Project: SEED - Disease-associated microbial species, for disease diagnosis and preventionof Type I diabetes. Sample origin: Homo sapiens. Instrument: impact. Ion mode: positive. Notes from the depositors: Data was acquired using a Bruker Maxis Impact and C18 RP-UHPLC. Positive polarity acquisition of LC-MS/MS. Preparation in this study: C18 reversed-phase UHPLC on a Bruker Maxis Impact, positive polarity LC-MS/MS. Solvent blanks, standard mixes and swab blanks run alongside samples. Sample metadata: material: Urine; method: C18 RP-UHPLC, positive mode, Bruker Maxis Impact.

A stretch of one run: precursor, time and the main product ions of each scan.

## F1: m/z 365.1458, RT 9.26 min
365.1455 100
90.9784 41
158.9702 23
300.8926 11
243.0956 6

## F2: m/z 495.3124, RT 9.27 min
495.3114 100
158.9694 14
226.9568 11
493.3409 8
90.9790 7
493.6776 4
337.1097 4
322.8788 3
400.8482 3
342.8463 3

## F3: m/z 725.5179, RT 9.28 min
725.5178 100
723.4095 36
337.1132 18
157.1080 11
505.3488 11
186.1278 11
679.4774 10
621.4327 9
117.0938 9
447.3102 8
226.9589 8
563.3894 7
175.1392 7
389.2590 6
313.2097 6
723.7350 5
158.9676 5
680.4770 5
667.3413 4
409.2838 4
723.5496 4
331.2160 4
233.1818 4

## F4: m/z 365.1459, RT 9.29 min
365.1462 100
90.9795 37
158.9686 29
300.8923 11
226.9612 10
184.8950 9
243.1068 6

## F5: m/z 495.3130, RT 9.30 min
495.3131 100
158.9688 13
90.9790 8
226.9560 5
337.1207 4

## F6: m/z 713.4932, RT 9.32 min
713.4927 100
709.9813 3
710.4774 3
711.5664 2
711.5145 2
690.4956 2
691.4913 2
690.9976 2
447.3061 2
117.0941 2
466.8740 1
496.3477 1
505.3475 1
399.2211 1
438.3060 1
101.0609 1
186.1272 1
621.4244 1
330.8988 1
677.9863 1

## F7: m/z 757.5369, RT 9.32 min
757.5403 100
754.5172 3
728.5147 2
754.0056 2
755.5848 2
755.5433 2
226.9609 1
729.0264 1
563.3958 1
505.3499 1
755.0250 1
727.5106 1
753.5105 1
389.2634 1
175.1435 1
737.5160 1

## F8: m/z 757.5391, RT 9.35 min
757.5394 100
754.0067 1
754.5308 1
447.3031 1
755.5819 1
505.3479 1
157.1085 1
389.2631 1
563.3953 1
117.0942 1
621.4362 1

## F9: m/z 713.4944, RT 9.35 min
713.4942 100
690.4924 4
690.9893 2
709.9886 1
710.4904 1
87.0462 1
691.4940 1
711.5544 1
711.5088 1
710.9973 1
679.4748 1
448.3151 1
330.8949 1
447.3043 1
533.3392 1

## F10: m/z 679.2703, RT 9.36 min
365.1459 100
337.1133 60
677.4807 23
366.1488 22
338.1182 10
676.4786 3
367.1493 2

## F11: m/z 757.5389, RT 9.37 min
757.5389 100
505.3445 1
117.0945 1
447.3071 1
389.2620 1
175.1374 1
186.1281 1
621.4358 1

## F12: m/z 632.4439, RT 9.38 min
632.4456 100
226.9568 26
158.9685 9
630.4332 7
629.4257 6
629.5089 5
90.9792 3
630.0944 2

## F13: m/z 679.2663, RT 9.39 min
365.1461 100
337.1143 55
677.4824 27
366.1490 23
338.1168 13
226.9612 3
339.1194 3
676.4761 3
676.9576 3
367.1487 2

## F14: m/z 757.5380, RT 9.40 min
757.5392 100
117.0942 1
447.3044 1
505.3506 1
621.4353 1
389.2619 1
563.3912 1
679.4806 1

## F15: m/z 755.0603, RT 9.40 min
505.3485 100
389.2600 90
447.3030 81
563.3925 73
186.1297 72
175.1360 68
753.5116 68
737.5210 62
621.4346 61
679.4756 59
117.0933 47
751.5354 47
331.2164 44
157.1077 42
752.5333 36
233.1825 34
313.2068 30
157.1274 28
448.3110 27
390.2656 27
506.3517 26
371.2511 26
99.0844 26
215.1527 25
115.0772 25
255.1662 21

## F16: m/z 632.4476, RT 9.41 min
632.4454 100
226.9570 39
158.9704 16
630.4329 15
629.5113 10
629.4186 9
630.0954 6
90.9784 6

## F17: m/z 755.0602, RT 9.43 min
447.3057 100
117.0937 91
505.3457 89
563.3907 78
389.2617 73
621.4318 70
175.1379 65
679.4749 53
737.5206 43
751.5292 34
506.3501 34
753.5461 34
448.3055 33
233.1822 32
313.2068 31
186.1301 31
331.2171 29
752.5510 29
564.3893 27
157.1255 27
371.2494 26
738.5314 24
622.4341 19
157.1059 19
680.4803 18

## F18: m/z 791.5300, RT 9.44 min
757.5366 100
758.0410 83
758.5425 44
759.0455 17
365.1474 4
759.5457 4
756.5267 4
757.0306 3
789.5552 2

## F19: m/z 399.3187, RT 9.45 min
399.3178 100
129.9895 5
397.3122 4

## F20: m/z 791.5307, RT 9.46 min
757.5389 100
758.0399 88
758.5423 48
759.0425 18
757.0343 6
756.5355 5
365.1411 4
184.0786 3
789.5795 3
788.0743 3

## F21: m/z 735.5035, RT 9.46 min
735.5102 100
732.4976 5
117.0922 4
733.5040 4
733.4435 4
175.1366 4
732.5700 3
226.9574 3
447.3065 3
734.0011 3
679.4806 3

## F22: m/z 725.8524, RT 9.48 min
725.8516 100
438.3036 2
722.4995 2
467.3197 2
438.7977 2
313.2042 2
496.3426 2
117.0926 1
380.2583 1
723.5001 1
320.8678 1
563.3906 1
722.8217 1
724.1427 1
175.1371 1
679.4783 1
496.8508 1
721.9822 1
723.9665 1
622.4401 1
186.1317 1
337.1116 1
680.4823 1

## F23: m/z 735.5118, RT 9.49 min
735.5072 100
732.4880 11
226.9563 11
733.5705 7
732.0033 7
733.5128 6
732.8456 6
157.1083 6
90.9777 5
390.8715 5
447.3072 4
438.2915 4
505.3487 4
87.0462 4
563.3868 4
467.8228 4

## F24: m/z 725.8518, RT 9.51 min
725.8518 100
438.2997 3
722.5004 2
724.2766 2
409.2816 2
525.3765 1
175.1392 1
117.0942 1
496.3398 1
438.7987 1
679.4744 1
621.4358 1
723.5073 1
724.0913 1
496.8377 1
723.0245 1
320.8756 1
467.8269 1
389.2656 1
505.3419 1
467.3193 1
613.4380 1
680.4782 1
380.7536 1

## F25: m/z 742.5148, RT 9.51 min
742.5156 100
719.5084 3
725.5144 2
720.0073 2
739.5961 2
447.3005 2
117.0968 1
679.4891 1
621.4336 1
563.3859 1
389.2616 1
226.9563 1
739.4893 1
175.1364 1
737.5125 1
115.0787 1
337.1173 1
725.8476 1
157.1280 1
505.3430 1
678.6233 1
720.5137 1
740.5409 1
717.8317 1
87.0476 1
186.1288 1
622.4439 1
200.1279 1

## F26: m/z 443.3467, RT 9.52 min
443.3459 100
441.3272 10
440.5264 8
240.9261 5

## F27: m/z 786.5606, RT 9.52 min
786.5604 100
757.5363 3
758.0418 2
184.0794 2
783.6136 1
784.5721 1
756.5315 1
563.3916 1
783.5392 1
226.9569 1
157.1275 1
784.6228 1
365.1459 1
447.2999 1
561.3699 1
505.3428 1
420.8607 1
758.5368 1

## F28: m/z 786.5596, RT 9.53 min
786.5598 100
757.5339 1
783.6027 1
505.3488 1
365.1474 1
758.0353 1
389.2621 1
621.4363 1
447.3010 1
117.0957 1
784.6221 1
233.1809 1
186.1258 1
157.1072 1
563.3877 1
679.4868 1

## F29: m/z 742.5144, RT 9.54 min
742.5135 100
719.5132 3
739.5832 2
725.5208 1
720.0103 1
621.4338 1
679.4859 1
87.0471 1
725.8591 1
720.5240 1
265.9678 1
563.3917 1
738.5302 1
740.0367 1
117.0945 1
226.9599 1
740.5880 1
739.5005 1
741.0016 1
216.9227 1
448.3105 1

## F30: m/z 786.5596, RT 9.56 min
786.5597 100
389.2638 1
117.0927 1
447.3062 1
505.3485 1
563.3893 1
679.4691 1
186.1299 1
737.5205 1
